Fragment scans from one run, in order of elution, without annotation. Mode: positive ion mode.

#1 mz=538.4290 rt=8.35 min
ms2 = {117.082: 24, 133.098: 21, 134.097: 25, 157.107: 22, 177.110: 21, 184.895: 23, 252.173: 22, 396.249: 20, 404.722: 26, 490.811: 19, 493.411: 23, 521.461: 21, 522.438: 22, 538.428: 100}

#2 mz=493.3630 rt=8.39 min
ms2 = {81.029: 66, 115.111: 100, 173.153: 89, 184.884: 49, 214.156: 43, 215.162: 46, 243.175: 41, 272.190: 39, 301.715: 41, 406.344: 41, 449.382: 88, 450.404: 46, 482.365: 59, 493.363: 53}

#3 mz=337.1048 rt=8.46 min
ms2 = {151.098: 70, 190.897: 14, 193.159: 43, 215.141: 39, 223.095: 23, 227.161: 62, 266.147: 32, 270.985: 31, 283.111: 42, 303.176: 43, 319.278: 38, 335.201: 22, 337.110: 100}

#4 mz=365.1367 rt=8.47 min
ms2 = {89.061: 26, 97.097: 16, 151.095: 25, 180.090: 23, 202.780: 20, 205.162: 20, 226.951: 16, 230.139: 18, 263.927: 30, 319.044: 15, 323.291: 19, 341.237: 23, 347.304: 18, 365.134: 100}

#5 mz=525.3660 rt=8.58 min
ms2 = {115.079: 36, 115.112: 32, 116.114: 23, 173.153: 30, 185.140: 24, 231.193: 41, 243.169: 26, 273.200: 23, 330.739: 23, 353.855: 24, 371.247: 26, 381.333: 28, 522.377: 38, 525.361: 100}

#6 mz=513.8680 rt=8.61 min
ms2 = {81.033: 48, 95.084: 37, 99.080: 38, 101.099: 43, 115.111: 70, 117.090: 76, 121.104: 47, 173.153: 100, 231.195: 36, 251.198: 49, 382.399: 56, 436.360: 36, 437.153: 41, 487.310: 41}

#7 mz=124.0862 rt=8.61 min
ms2 = {95.084: 24, 124.087: 100}

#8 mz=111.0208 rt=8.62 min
ms2 = {79.019: 72, 97.013: 100, 109.019: 80, 111.018: 53}

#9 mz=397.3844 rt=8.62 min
ms2 = {97.100: 42, 135.119: 38, 161.128: 43, 161.160: 36, 163.144: 35, 171.975: 33, 191.170: 37, 217.220: 40, 239.202: 38, 246.900: 43, 278.030: 38, 316.320: 40, 329.230: 38, 397.382: 100}

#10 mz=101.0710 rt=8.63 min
ms2 = {78.711: 90, 101.073: 100}

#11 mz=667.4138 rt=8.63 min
ms2 = {117.089: 38, 133.091: 38, 144.076: 41, 165.131: 47, 177.115: 38, 270.154: 40, 297.272: 41, 337.757: 38, 466.337: 50, 599.428: 100, 621.415: 68, 663.560: 45, 664.571: 42, 665.515: 40}

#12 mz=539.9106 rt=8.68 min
ms2 = {76.078: 36, 101.097: 35, 115.112: 100, 117.092: 91, 159.142: 35, 173.152: 55, 185.891: 33, 243.175: 37, 262.707: 33, 273.201: 34, 298.743: 32, 492.260: 38, 520.471: 44, 523.416: 42}

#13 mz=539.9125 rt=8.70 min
ms2 = {97.103: 25, 101.095: 32, 115.110: 62, 117.091: 100, 173.154: 74, 174.152: 22, 175.134: 30, 231.195: 40, 251.203: 23, 272.194: 24, 289.242: 37, 291.216: 26, 320.242: 23, 405.315: 27}

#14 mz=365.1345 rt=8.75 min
ms2 = {139.160: 21, 162.908: 30, 216.922: 42, 223.767: 27, 226.951: 24, 252.906: 27, 255.718: 40, 283.198: 38, 296.878: 34, 298.865: 52, 302.024: 27, 308.163: 40, 349.212: 29, 365.140: 100}

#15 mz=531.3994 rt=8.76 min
ms2 = {115.114: 62, 117.090: 56, 168.900: 43, 175.135: 81, 177.139: 50, 184.890: 82, 208.915: 43, 226.954: 54, 250.183: 100, 313.266: 43, 346.767: 46, 352.320: 54, 352.809: 46, 465.217: 48}

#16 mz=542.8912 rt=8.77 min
ms2 = {81.030: 19, 115.112: 100, 117.089: 38, 173.154: 43, 174.157: 18, 175.134: 18, 185.135: 20, 214.154: 20, 231.198: 27, 233.176: 17, 243.178: 16, 249.200: 30, 261.200: 17, 291.211: 18}

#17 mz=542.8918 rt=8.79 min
ms2 = {115.109: 46, 116.115: 26, 117.091: 62, 118.094: 29, 173.153: 100, 175.135: 56, 214.153: 36, 229.196: 29, 231.193: 39, 233.177: 25, 249.226: 27, 291.211: 29, 299.242: 45, 357.785: 27}

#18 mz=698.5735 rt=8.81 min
ms2 = {99.117: 37, 109.107: 35, 141.165: 38, 199.218: 39, 289.214: 36, 355.214: 41, 410.808: 37, 430.813: 34, 433.781: 35, 681.563: 44, 682.560: 44, 695.406: 34, 696.323: 37, 698.574: 100}

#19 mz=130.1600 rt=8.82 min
ms2 = {111.088: 27, 112.084: 33, 115.964: 19, 130.160: 100}

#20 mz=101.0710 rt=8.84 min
ms2 = {101.070: 100}

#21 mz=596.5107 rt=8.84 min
ms2 = {89.059: 51, 140.074: 47, 175.141: 57, 177.107: 46, 226.957: 52, 283.248: 47, 294.205: 52, 300.113: 48, 399.397: 68, 427.301: 49, 431.271: 51, 435.791: 59, 579.488: 100, 596.515: 64}

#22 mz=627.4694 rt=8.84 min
ms2 = {115.079: 82, 151.086: 72, 175.131: 82, 184.887: 71, 277.152: 90, 294.936: 83, 321.317: 79, 339.261: 72, 346.261: 81, 360.260: 72, 381.222: 76, 619.954: 100, 624.961: 73, 625.575: 72}

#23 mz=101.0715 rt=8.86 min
ms2 = {100.074: 37, 101.073: 100}

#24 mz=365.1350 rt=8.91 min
ms2 = {80.948: 33, 90.977: 64, 109.049: 35, 151.099: 35, 158.965: 33, 159.968: 30, 179.107: 40, 184.885: 48, 253.940: 38, 254.870: 33, 265.143: 30, 320.863: 31, 324.876: 32, 365.137: 100}

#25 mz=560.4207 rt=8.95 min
ms2 = {95.084: 52, 115.110: 79, 117.092: 83, 141.167: 74, 157.105: 64, 173.153: 63, 233.174: 53, 243.182: 78, 284.809: 85, 291.221: 100, 488.928: 56, 541.510: 53, 558.412: 75, 558.536: 58}

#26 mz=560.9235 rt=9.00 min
ms2 = {85.101: 100, 101.088: 50, 107.968: 51, 133.089: 57, 158.964: 55, 173.157: 51, 218.202: 44, 228.180: 51, 241.198: 49, 264.269: 53, 302.204: 44, 390.276: 47, 470.731: 52, 549.394: 52}

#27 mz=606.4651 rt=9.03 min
ms2 = {115.108: 62, 146.092: 56, 173.150: 72, 174.164: 48, 191.104: 52, 200.139: 48, 214.159: 84, 231.139: 54, 231.190: 72, 255.237: 83, 301.225: 100, 307.271: 57, 600.427: 90, 606.461: 67}

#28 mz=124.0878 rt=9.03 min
ms2 = {123.013: 11, 123.063: 13, 123.092: 19, 124.038: 18, 124.086: 100}

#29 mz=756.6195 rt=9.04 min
ms2 = {116.080: 12, 117.090: 21, 126.088: 12, 132.988: 12, 134.090: 13, 141.165: 18, 143.076: 16, 177.116: 13, 270.710: 13, 377.251: 12, 685.427: 12, 739.586: 11, 740.595: 11, 756.619: 100}

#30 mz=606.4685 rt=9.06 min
ms2 = {115.112: 90, 117.091: 48, 173.154: 100, 185.135: 29, 231.196: 39, 233.175: 68, 241.199: 36, 243.175: 43, 269.721: 33, 272.197: 49, 298.739: 35, 597.953: 52, 598.461: 43, 606.470: 62}

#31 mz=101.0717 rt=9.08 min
ms2 = {101.072: 100}

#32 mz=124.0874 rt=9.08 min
ms2 = {123.096: 16, 124.034: 27, 124.064: 12, 124.086: 100, 124.148: 2}

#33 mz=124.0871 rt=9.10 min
ms2 = {81.374: 20, 124.088: 100}

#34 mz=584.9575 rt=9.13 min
ms2 = {99.118: 56, 117.090: 96, 147.098: 53, 235.188: 51, 249.207: 54, 250.184: 83, 251.188: 60, 268.214: 89, 276.729: 67, 279.706: 53, 337.250: 53, 364.292: 51, 575.944: 58, 582.466: 100}

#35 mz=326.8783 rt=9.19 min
ms2 = {87.085: 36, 90.978: 97, 107.965: 38, 158.964: 100, 216.886: 42, 227.161: 29, 233.117: 46, 256.898: 62, 262.894: 46, 279.902: 45, 281.895: 59, 284.813: 40, 302.923: 40, 310.226: 34}

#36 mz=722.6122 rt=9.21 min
ms2 = {87.047: 32, 101.101: 25, 123.116: 26, 141.163: 24, 184.889: 25, 227.208: 41, 255.235: 100, 256.242: 36, 269.247: 32, 283.264: 58, 374.295: 32, 552.870: 25, 720.634: 65, 722.615: 96}

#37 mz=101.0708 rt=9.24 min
ms2 = {100.078: 100, 101.072: 59, 101.203: 20}

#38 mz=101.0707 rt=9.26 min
ms2 = {99.118: 3, 101.070: 100}

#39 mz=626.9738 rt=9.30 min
ms2 = {115.110: 33, 117.090: 33, 140.156: 26, 173.152: 100, 175.136: 25, 214.156: 44, 231.193: 45, 233.174: 29, 269.725: 52, 270.223: 28, 298.735: 40, 442.887: 25, 544.383: 31, 624.472: 35}

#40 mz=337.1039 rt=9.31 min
ms2 = {97.101: 30, 141.158: 20, 158.011: 16, 183.015: 12, 185.885: 13, 193.198: 17, 222.813: 2, 245.867: 21, 247.172: 23, 281.121: 22, 291.253: 16, 319.261: 13, 323.073: 6, 337.104: 100}

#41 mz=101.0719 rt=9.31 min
ms2 = {101.072: 100, 101.565: 8}

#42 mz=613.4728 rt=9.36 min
ms2 = {85.101: 44, 99.118: 64, 133.086: 46, 141.164: 79, 207.833: 44, 276.725: 66, 279.180: 47, 279.203: 100, 286.238: 41, 308.234: 39, 379.900: 43, 611.430: 61, 611.919: 56, 613.470: 87}

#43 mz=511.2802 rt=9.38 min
ms2 = {80.948: 40, 133.086: 26, 142.938: 100, 156.921: 20, 160.948: 25, 174.133: 26, 174.936: 24, 177.112: 20, 226.955: 23, 243.234: 28, 296.885: 21, 451.366: 23, 465.790: 22, 497.435: 22}

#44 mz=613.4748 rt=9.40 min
ms2 = {85.100: 90, 117.092: 84, 118.093: 57, 205.145: 58, 248.198: 58, 276.727: 100, 279.174: 58, 279.706: 80, 285.732: 55, 297.725: 57, 308.226: 57, 604.964: 64, 611.935: 59, 613.469: 68}

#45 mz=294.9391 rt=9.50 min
ms2 = {80.948: 28, 90.977: 100, 91.034: 22, 91.084: 19, 106.933: 3, 154.018: 15, 158.965: 32, 206.878: 17, 217.888: 31, 226.952: 50, 227.077: 10, 254.143: 31, 279.022: 21, 280.052: 16}

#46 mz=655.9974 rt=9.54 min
ms2 = {115.112: 100, 117.091: 33, 173.154: 72, 175.136: 43, 214.154: 47, 231.192: 85, 233.174: 51, 241.205: 42, 243.181: 28, 269.718: 37, 289.235: 31, 298.743: 29, 301.227: 33, 365.287: 31}

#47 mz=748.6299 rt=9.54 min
ms2 = {145.083: 18, 184.883: 17, 189.103: 17, 221.140: 18, 238.229: 18, 281.250: 91, 282.251: 27, 283.259: 18, 309.281: 20, 357.290: 19, 447.910: 16, 451.468: 20, 485.847: 20, 748.628: 100}

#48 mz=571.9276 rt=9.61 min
ms2 = {90.979: 40, 103.076: 53, 117.091: 100, 141.163: 45, 175.163: 44, 208.895: 43, 261.729: 50, 264.198: 63, 436.979: 43, 440.326: 50, 446.280: 42, 560.937: 58, 563.407: 83, 569.452: 46}

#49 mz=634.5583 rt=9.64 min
ms2 = {101.105: 18, 115.111: 18, 226.951: 23, 227.209: 19, 255.232: 100, 256.239: 29, 302.702: 18, 313.314: 18, 317.229: 20, 369.755: 23, 621.537: 19, 626.098: 19, 632.586: 33, 634.564: 59}

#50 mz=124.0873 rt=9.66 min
ms2 = {102.962: 21, 124.086: 100}

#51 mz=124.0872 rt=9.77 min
ms2 = {109.211: 18, 124.087: 100}

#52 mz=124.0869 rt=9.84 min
ms2 = {123.090: 11, 123.966: 12, 124.044: 6, 124.087: 100}

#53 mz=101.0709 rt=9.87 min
ms2 = {82.898: 28, 101.071: 100}

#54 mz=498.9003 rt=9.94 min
ms2 = {90.976: 20, 158.965: 86, 180.082: 22, 226.185: 17, 226.951: 100, 229.025: 26, 238.913: 20, 287.146: 19, 294.941: 20, 312.168: 20, 316.978: 21, 362.930: 79, 430.958: 17, 496.384: 17}

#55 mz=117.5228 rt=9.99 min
ms2 = {82.015: 95, 98.961: 100, 100.021: 85, 107.848: 65, 115.034: 93}

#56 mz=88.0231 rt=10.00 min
ms2 = {83.984: 13, 86.011: 38, 88.023: 100}

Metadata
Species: Homo sapiens
Acquired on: maXis
Study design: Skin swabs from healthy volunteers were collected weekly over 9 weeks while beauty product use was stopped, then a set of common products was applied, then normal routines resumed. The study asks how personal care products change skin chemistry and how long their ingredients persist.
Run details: clinical group: healthy; treatment: personal products resumed; time: week 8; method: C18 positive ESI, maXis Q-TOF; material: skin swab, Arm
Project: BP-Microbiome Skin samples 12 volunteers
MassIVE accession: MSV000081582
